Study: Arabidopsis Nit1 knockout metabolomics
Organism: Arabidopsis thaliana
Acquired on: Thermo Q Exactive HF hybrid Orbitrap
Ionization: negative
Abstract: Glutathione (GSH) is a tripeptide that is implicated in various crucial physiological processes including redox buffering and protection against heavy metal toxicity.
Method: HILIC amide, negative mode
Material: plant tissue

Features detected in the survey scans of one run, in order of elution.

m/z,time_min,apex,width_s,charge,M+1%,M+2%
89.0232,7.25,9.5e5,4,-,-,-
71.0126,7.26,5.5e5,5,-,-,-
128.9585,7.27,1.7e6,2,-,-,-
129.9747,7.27,7.9e5,5,-,-,-
87.0075,7.27,2.2e5,2,-,-,-
111.0189,7.28,6.0e5,2,1,5,-
111.0076,7.28,2.9e5,3,-,-,-
259.0496,7.29,1.1e6,3,1,7,5
155.0090,7.29,1.0e6,3,1,6,-
209.0089,7.29,9.4e5,3,1,9,-
78.9847,7.29,7.1e5,2,-,-,-
119.0339,7.29,4.6e5,3,-,-,-
253.0025,7.29,3.1e5,3,-,-,-
271.0133,7.29,2.5e5,3,-,-,-
160.0607,7.30,1.1e6,1,1,9,-
148.0428,7.30,1.0e6,2,-,-,-
133.0496,7.30,2.3e6,20,-,-,-
128.9585,7.30,1.5e6,3,-,-,-
328.1076,7.30,8.5e5,2,1,14,3
158.0450,7.30,3.2e5,30,-,-,-
239.0198,7.30,2.7e5,2,1,10,-
87.0075,7.30,2.7e5,3,-,-,-
340.1252,7.30,2.2e5,2,-,-,-
71.0126,7.34,9.8e5,3,-,-,-
128.9585,7.34,1.5e6,4,-,-,-
299.0847,7.34,4.2e5,2,-,-,-
255.0723,7.34,3.4e5,14,1,11,-
236.0888,7.34,2.8e5,2,-,-,-
385.1145,7.35,4.9e5,3,1,18,-
85.0283,7.35,2.4e5,8,-,-,-
129.9747,7.38,1.1e6,7,-,-,-
157.0610,7.38,2.5e5,3,-,-,-
71.0126,7.39,1.5e6,5,-,-,-
225.0614,7.39,1.4e6,11,1,8,-
101.0232,7.39,1.0e6,14,-,-,-
129.0183,7.39,1.0e6,12,-,-,-
315.0726,7.39,7.2e5,3,1,12,-
131.0339,7.39,4.2e5,9,-,-,-
119.9459,7.39,2.8e5,7,-,-,-
233.0303,7.40,4.4e5,3,1,8,-
113.0233,7.42,1.4e6,11,-,-,-
161.0447,7.42,1.3e6,11,1,7,-
128.9585,7.42,1.2e6,2,-,-,-
129.9747,7.42,1.0e6,2,-,-,-
143.0340,7.42,8.7e5,11,1,9,-
180.0588,7.42,5.4e5,11,1,19,-
85.0283,7.42,5.2e5,12,-,-,-
87.0075,7.42,4.4e5,7,-,-,-
223.0246,7.42,3.7e5,4,1,8,-
111.0077,7.42,3.6e5,9,-,-,-
102.9557,7.42,2.2e5,15,-,-,-
112.9852,7.44,2.7e6,2,-,-,-
100.9325,7.44,5.8e5,3,-,-,-
129.0183,7.46,8.7e5,2,-,-,-
101.0233,7.47,7.1e5,4,-,-,-
111.0076,7.49,4.0e5,4,-,-,-
133.0496,7.49,2.3e6,5,-,-,-
129.9747,7.49,1.2e6,5,-,-,-
283.0786,7.49,1.2e6,24,1,9,-
313.1145,7.49,9.9e5,3,1,13,3
128.9585,7.49,9.7e5,4,-,-,-
193.0535,7.49,7.3e5,7,1,8,-
358.0996,7.49,4.6e5,2,-,-,-
330.1045,7.49,3.8e5,3,1,11,-
256.0595,7.49,2.5e5,25,-,-,-
373.1176,7.49,2.3e5,5,1,21,-
98.9708,7.49,2.2e5,21,-,-,-
208.9855,7.50,7.0e5,15,-,-,-
299.0775,7.50,5.5e5,3,1,15,-
210.9826,7.50,2.4e5,12,-,-,-
100.9324,7.52,8.2e5,7,-,-,-
518.0448,7.52,5.9e5,3,1,19,17
71.0125,7.52,4.7e5,3,-,-,-
207.0295,7.52,3.7e5,11,1,14,16
534.0190,7.52,3.6e5,3,-,-,-
535.0367,7.52,2.6e5,3,1,16,-
362.0734,7.52,2.4e5,2,-,-,-
116.9274,7.52,2.3e5,14,-,-,-
175.0603,7.53,6.9e5,5,-,-,-
223.0245,7.53,4.8e5,3,1,10,-
231.9316,7.53,3.9e5,3,-,-,-
197.0087,7.53,2.3e5,4,-,-,-
236.0048,7.54,2.5e6,6,1,7,2
272.0626,7.54,1.6e6,2,1,7,-
133.0496,7.54,1.3e6,2,-,-,-
363.1163,7.54,4.1e5,2,1,12,-
325.0779,7.54,3.7e5,6,1,11,-
245.0434,7.54,3.2e5,2,-,-,-
359.0988,7.54,2.7e5,2,1,19,-
249.0617,7.54,2.7e5,19,-,-,-
101.0232,7.55,7.7e5,3,-,-,-
87.0075,7.55,6.9e5,7,-,-,-
260.0026,7.56,4.4e5,3,-,-,-
351.0572,7.57,1.6e6,2,-,-,-
71.0125,7.57,1.3e6,2,-,-,-
357.0832,7.57,6.9e5,2,1,18,-
172.0246,7.57,6.2e5,2,-,-,-
289.0204,7.57,5.2e5,2,-,-,-
414.0685,7.57,4.3e5,2,-,-,-
355.0888,7.57,3.0e5,2,-,-,-
392.1203,7.57,3.0e5,2,-,-,-
146.0166,7.57,3.0e5,2,-,-,-
175.0060,7.57,2.3e5,7,-,-,-
87.0074,7.58,1.2e6,2,-,-,-
338.1098,7.59,2.8e5,3,-,-,-
101.0232,7.60,3.5e6,4,-,-,-
504.0294,7.60,3.3e6,3,1,19,15
99.0076,7.60,2.6e6,2,-,-,-
343.1249,7.60,2.3e6,2,1,15,-
209.0664,7.60,2.2e6,2,1,10,-
219.0144,7.60,1.9e6,2,-,-,-
181.0711,7.60,1.8e6,2,-,-,-
143.0340,7.60,1.8e6,2,-,-,-
174.0164,7.60,1.5e6,3,-,-,-
297.1193,7.60,1.5e6,2,1,11,-
203.0193,7.60,8.2e5,3,-,-,-
248.9606,7.60,8.1e5,3,-,-,-
180.9723,7.60,6.4e5,3,-,-,-
196.0223,7.60,4.5e5,3,-,-,-
572.0168,7.60,4.1e5,4,-,-,-
316.9482,7.60,4.0e5,3,-,-,-
83.0126,7.60,3.4e5,2,-,-,-
160.0608,7.60,3.4e5,4,-,-,-
391.1229,7.60,2.8e5,3,-,-,-
73.0281,7.60,2.6e5,2,-,-,-
231.0501,7.60,2.2e5,3,-,-,-
161.0447,7.60,2.5e6,3,1,6,-
243.0123,7.60,1.3e6,3,-,-,-
309.1130,7.60,8.7e5,3,-,-,-
131.0340,7.60,8.0e5,3,-,-,-
116.0706,7.60,5.8e5,7,-,-,-
207.0506,7.60,4.8e5,5,-,-,-
190.0354,7.60,4.6e5,2,-,-,-
250.9785,7.60,4.5e5,4,-,-,-
237.0251,7.60,3.9e5,2,-,-,-
272.9608,7.60,3.8e5,4,-,-,-
490.0135,7.60,3.6e5,3,-,-,-
340.9481,7.60,3.0e5,3,-,-,-
332.9821,7.60,2.9e5,4,-,-,-
95.0127,7.60,2.5e5,3,-,-,-
182.9905,7.61,3.1e6,5,1,4,-
308.0991,7.61,2.0e6,3,1,10,-
133.0657,7.61,1.6e6,6,-,-,-
146.0449,7.61,8.2e5,4,-,-,-
326.1097,7.61,7.3e5,2,-,-,-
109.0102,7.61,4.1e5,5,-,-,-
313.1306,7.61,4.1e5,3,-,-,-
302.0521,7.61,3.6e5,4,-,-,-
109.0125,7.61,2.3e5,5,-,-,-
102.0185,7.61,2.2e5,3,-,-,-
440.0331,7.61,2.2e5,3,-,-,-
320.0627,7.62,5.6e5,4,-,-,-
297.0468,7.62,4.2e5,1,-,-,-
223.0283,7.62,3.8e5,3,-,-,-
193.0349,7.62,3.5e5,8,-,-,-
174.3877,7.62,2.9e5,4,-,-,-
175.6640,7.62,2.6e5,2,-,-,-
289.0203,7.63,7.3e5,3,-,-,-
307.0310,7.63,4.0e5,3,-,-,-
241.0717,7.63,2.3e5,3,-,-,-
111.0076,7.63,3.2e6,2,1,3,-
188.0559,7.63,1.7e6,4,-,-,-
295.0672,7.63,1.7e6,4,-,-,-
357.0832,7.63,1.6e6,3,1,16,-
325.0779,7.63,1.0e6,5,-,-,-
209.0447,7.63,7.5e5,3,-,-,-
361.0676,7.63,7.1e5,5,2,29,-
167.0202,7.63,6.0e5,6,-,-,-
244.0463,7.63,5.7e5,3,-,-,-
216.0510,7.63,5.4e5,4,-,-,-
383.0986,7.63,5.0e5,4,-,-,-
150.0480,7.63,4.4e5,4,-,-,-
130.0862,7.63,4.2e5,3,-,-,-
339.0934,7.63,4.0e5,3,-,-,-
289.0932,7.63,3.7e5,2,-,-,-
175.6619,7.63,3.2e5,5,-,-,-
174.3904,7.63,3.2e5,4,-,-,-
339.1086,7.63,3.2e5,3,-,-,-
574.0349,7.63,2.7e5,3,-,-,-
515.1046,7.63,2.2e5,3,-,-,-
313.0933,7.63,2.2e5,3,-,-,-
325.0568,7.64,2.2e6,4,1,14,-
414.0684,7.64,1.4e6,3,-,-,-
142.0499,7.64,1.3e6,3,-,-,-
499.1676,7.64,9.9e5,3,-,-,-
189.0762,7.64,9.1e5,3,-,-,-
501.0892,7.64,7.7e5,3,-,-,-
158.0815,7.64,7.7e5,3,-,-,-
219.0505,7.64,6.0e5,2,-,-,-
177.8880,7.64,3.7e5,3,-,-,-
147.0654,7.64,2.7e5,3,-,-,-
677.1367,7.64,2.7e5,3,-,-,-
100.0393,7.64,2.6e5,3,-,-,-
85.9994,7.64,2.2e5,3,-,-,-
161.0082,7.65,2.4e5,3,-,-,-
367.0888,7.65,2.3e5,3,-,-,-
172.0245,7.65,1.7e6,3,-,-,-
355.0886,7.65,1.5e6,3,-,-,-
392.1203,7.65,9.5e5,3,-,-,-
252.9965,7.65,9.5e5,3,-,-,-
321.0466,7.65,6.3e5,3,-,-,-
313.0183,7.65,5.3e5,3,-,-,-
362.0730,7.65,3.7e5,3,-,-,-
723.1424,7.65,3.6e5,3,-,-,-
174.0404,7.65,3.4e5,3,-,-,-
216.0876,7.65,3.3e5,4,-,-,-
227.0196,7.65,3.2e5,3,-,-,-
160.0244,7.65,3.0e5,3,-,-,-
323.0412,7.65,2.4e5,3,-,-,-
144.0655,7.65,2.3e5,3,-,-,-
305.0451,7.66,1.2e6,4,-,-,-
367.0521,7.66,4.0e5,3,-,-,-
117.0182,7.66,3.8e5,2,-,-,-
114.0549,7.66,2.7e5,7,-,-,-
91.0025,7.67,1.8e6,8,-,-,-
361.0546,7.67,2.6e5,2,-,-,-
213.0403,7.67,2.1e5,4,-,-,-
185.0214,7.68,8.1e5,3,-,-,-
191.0556,7.68,1.7e6,6,-,-,-
242.0518,7.68,1.1e6,2,-,-,-
244.0287,7.68,7.0e5,1,-,-,-
360.1149,7.68,5.8e5,2,-,-,-
215.0325,7.68,3.4e5,2,-,-,-
167.0166,7.68,2.5e5,3,-,-,-
302.0732,7.69,2.7e6,3,1,8,2
146.9650,7.69,2.4e6,3,-,-,-
316.0887,7.69,7.9e5,2,-,-,-
299.0987,7.69,7.5e5,3,-,-,-
315.0938,7.69,6.7e5,2,-,-,-
359.1200,7.69,4.3e5,2,-,-,-
248.0601,7.69,3.2e5,2,-,-,-
132.8668,7.69,2.9e5,4,-,-,-
253.0929,7.69,2.7e5,2,-,-,-
193.0712,7.69,2.7e5,9,-,-,-
61.9860,7.69,2.7e5,2,-,-,-
254.0155,7.70,3.2e6,3,1,7,-
245.0434,7.70,2.4e6,2,1,8,34
209.0664,7.70,2.1e6,3,1,8,-
236.0048,7.70,6.4e5,3,-,-,-
218.0491,7.70,5.8e5,2,-,-,-
174.0225,7.70,5.7e5,2,-,-,-
226.9963,7.70,4.8e5,3,-,-,-
114.0009,7.70,4.3e5,2,-,-,-
232.0649,7.70,2.6e5,2,-,-,-
275.0544,7.70,2.5e5,2,-,-,-
132.9955,7.70,2.4e5,2,-,-,-
97.0107,7.71,2.4e6,2,1,2,-
139.0214,7.71,3.5e5,3,-,-,-
191.0355,7.71,2.3e5,2,-,-,-
202.0176,7.72,2.7e6,2,1,5,-
382.1008,7.72,2.5e5,3,-,-,-
273.0442,7.72,3.3e5,2,-,-,-
105.0182,7.74,1.1e6,5,-,-,-
133.0403,7.74,8.9e5,2,-,-,-
309.1195,7.74,6.5e5,4,1,16,-
154.9978,7.74,6.2e5,3,1,9,-
132.0657,7.74,3.5e5,4,-,-,-
277.0204,7.74,2.7e5,4,-,-,-
138.0185,7.74,2.5e5,2,-,-,-
133.0071,7.75,7.4e5,11,-,-,-
103.0025,7.75,5.4e5,5,-,-,-
309.0467,7.75,4.0e5,4,1,14,-
215.0195,7.75,4.0e5,3,1,7,-
260.0238,7.75,3.5e5,2,1,16,-
132.9845,7.75,8.3e5,3,-,-,-
259.0098,7.75,2.2e5,3,-,-,-
217.9916,7.76,2.6e6,19,-,-,-
289.0181,7.76,1.3e6,14,1,11,-
175.0354,7.76,4.8e5,2,-,-,-
132.0293,7.76,2.4e5,2,-,-,-
133.0037,7.77,2.5e5,8,-,-,-
133.0396,7.78,6.6e5,4,1,9,-
130.0499,7.78,3.2e5,2,-,-,-
133.0231,7.78,2.4e5,2,-,-,-
159.0403,7.78,2.1e5,2,-,-,-
130.0500,7.79,1.2e6,2,1,8,-
119.0339,7.79,8.9e5,2,-,-,-
88.0392,7.79,2.1e5,3,-,-,-
161.0447,7.80,1.3e6,5,-,-,-
133.0409,7.80,8.8e5,11,-,-,-
205.0350,7.80,6.3e5,5,-,-,-
304.9920,7.80,2.4e5,13,-,-,-
119.0339,7.82,8.6e5,5,1,6,-
146.9651,7.82,7.7e5,3,-,-,-
261.0730,7.82,2.9e5,2,-,-,-
225.0168,7.82,2.2e5,2,-,-,-
314.0886,7.83,5.9e5,2,1,14,-
162.0222,7.83,5.2e5,2,-,-,-
270.0986,7.83,3.8e5,2,1,14,-
133.0238,7.84,2.1e5,5,-,-,-
435.1348,7.84,5.4e5,3,1,22,-
225.0039,7.85,1.8e6,12,-,-,-
173.0085,7.87,1.1e6,2,1,7,-
174.0401,7.87,3.9e5,4,-,-,-
191.0556,7.88,1.3e6,5,1,8,-
353.0995,7.88,4.1e5,2,1,15,-
594.1689,7.88,3.4e5,3,1,27,-
506.1522,7.88,2.6e5,3,1,25,-
101.0233,7.89,4.0e5,3,-,-,-
523.1424,7.89,2.5e5,3,1,21,-
337.0782,7.90,4.5e5,2,1,17,-
233.9656,7.91,2.6e5,13,-,-,-
340.0524,7.95,2.7e6,2,1,10,3
91.0025,7.95,2.1e6,17,1,4,-
91.0580,7.95,8.2e5,2,-,-,-
411.0786,7.95,3.8e5,2,1,11,-
130.0500,7.96,9.9e5,1,1,11,-
252.0549,7.96,2.7e5,2,-,-,-
201.0680,7.96,2.2e5,2,-,-,-
295.0674,7.97,2.7e5,2,-,-,-
269.0704,7.97,2.2e5,11,-,-,-
249.0617,7.97,2.2e5,5,-,-,-
144.0294,7.97,2.2e5,5,-,-,-
146.9650,7.97,3.1e6,4,-,-,-
71.0125,7.97,2.5e6,4,1,4,-
179.0554,7.97,2.4e6,4,1,7,-
89.0232,7.97,2.4e6,4,1,5,-
130.0500,7.97,2.3e6,2,1,5,-
287.0524,7.97,2.3e6,2,1,8,-
163.0604,7.97,2.1e6,3,1,7,-
207.0507,7.97,1.3e6,4,1,5,6
72.9918,7.97,9.6e5,4,-,-,-
175.0605,7.97,7.3e5,3,-,-,-
111.0188,7.97,6.8e5,2,-,-,-
163.0241,7.97,5.9e5,5,-,-,-
131.1585,7.97,3.6e5,3,-,-,-
308.9924,7.97,3.5e5,4,-,-,-
277.0549,7.97,3.3e5,6,-,-,-
325.0568,7.97,3.2e5,4,-,-,-
133.4369,7.97,3.1e5,5,-,-,-
117.0182,7.97,3.0e5,4,-,-,-
198.0378,7.97,2.6e5,3,-,-,-
103.0025,7.97,2.4e5,4,-,-,-
305.0452,7.98,1.4e6,4,1,11,4
112.9845,7.98,1.0e6,8,-,-,-
294.0447,7.98,1.0e6,8,-,-,-
179.0013,7.98,6.8e5,5,-,-,-
101.0233,7.98,6.6e5,9,-,-,-
133.4358,7.98,4.8e5,4,-,-,-
132.5925,7.98,4.8e5,2,-,-,-
254.0155,7.98,4.4e5,5,-,-,-
373.0994,7.98,2.4e5,5,-,-,-
226.0073,7.98,2.2e5,3,-,-,-
417.0792,7.98,2.2e5,2,-,-,-
385.0447,7.99,2.1e5,3,-,-,-
91.0025,8.00,1.9e6,3,-,-,-
133.0203,8.00,1.4e6,4,-,-,-
289.0181,8.00,6.3e5,4,1,10,-
133.0235,8.00,4.0e5,4,-,-,-
365.0706,8.01,2.6e5,8,-,-,-
91.0025,8.02,2.2e6,7,-,-,-
452.0544,8.05,3.3e6,2,1,16,9
346.0994,8.05,2.2e6,2,1,11,2
329.1093,8.05,2.0e6,2,1,13,3
435.0641,8.05,1.8e6,3,1,18,8
283.1037,8.05,1.6e6,2,1,12,-
599.1334,8.05,1.5e6,3,1,29,10
523.0803,8.05,8.4e5,3,1,20,-
493.1782,8.05,7.0e5,2,1,18,-
159.0767,8.05,5.4e5,3,-,-,-
581.0860,8.05,5.0e5,3,1,16,5
389.0587,8.05,4.3e5,3,-,-,-
425.0355,8.06,4.5e5,3,-,-,-
239.0772,8.07,1.8e6,3,1,8,-
210.0074,8.07,1.7e6,2,1,5,-
449.1517,8.07,1.4e6,2,1,18,-
101.0233,8.07,8.7e5,12,-,-,-
275.0543,8.07,6.2e5,2,-,-,-
405.1254,8.07,2.9e5,2,-,-,-
113.0233,8.07,2.6e5,4,-,-,-
431.1047,8.07,2.4e5,3,-,-,-
351.0700,8.08,2.5e5,2,-,-,-
110.9841,8.09,5.4e5,2,-,-,-
179.0555,8.13,3.1e6,4,1,6,-
119.0532,8.13,3.0e6,2,1,17,-
259.0914,8.13,1.9e6,3,1,9,-
89.0232,8.13,1.7e6,4,-,-,-
129.0183,8.13,1.2e6,6,-,-,-
203.0282,8.13,1.2e6,4,-,-,-
110.9842,8.13,1.2e6,4,-,-,-
223.0284,8.13,9.3e5,4,1,8,-
173.0925,8.13,5.1e5,3,-,-,-
175.0605,8.13,5.1e5,4,-,-,-
78.9578,8.13,3.7e5,5,-,-,-
111.0077,8.13,2.6e5,4,-,-,-
131.1581,8.13,2.6e5,4,-,-,-
132.5921,8.13,2.4e5,5,-,-,-
103.0026,8.13,2.3e5,5,-,-,-
226.0074,8.13,2.3e5,2,-,-,-
252.0255,8.13,2.2e5,3,-,-,-
191.0192,8.14,3.1e6,6,1,9,-
146.9650,8.14,3.0e6,3,-,-,-
74.0235,8.14,2.7e6,3,-,-,-
91.0025,8.14,2.1e6,11,-,-,-
305.0452,8.14,1.9e6,4,1,10,-
72.9918,8.14,1.1e6,4,-,-,-
204.0873,8.14,8.3e5,2,-,-,-
186.0378,8.14,5.0e5,6,-,-,-
72.0078,8.14,4.6e5,3,-,-,-
419.1412,8.14,4.5e5,4,-,-,-
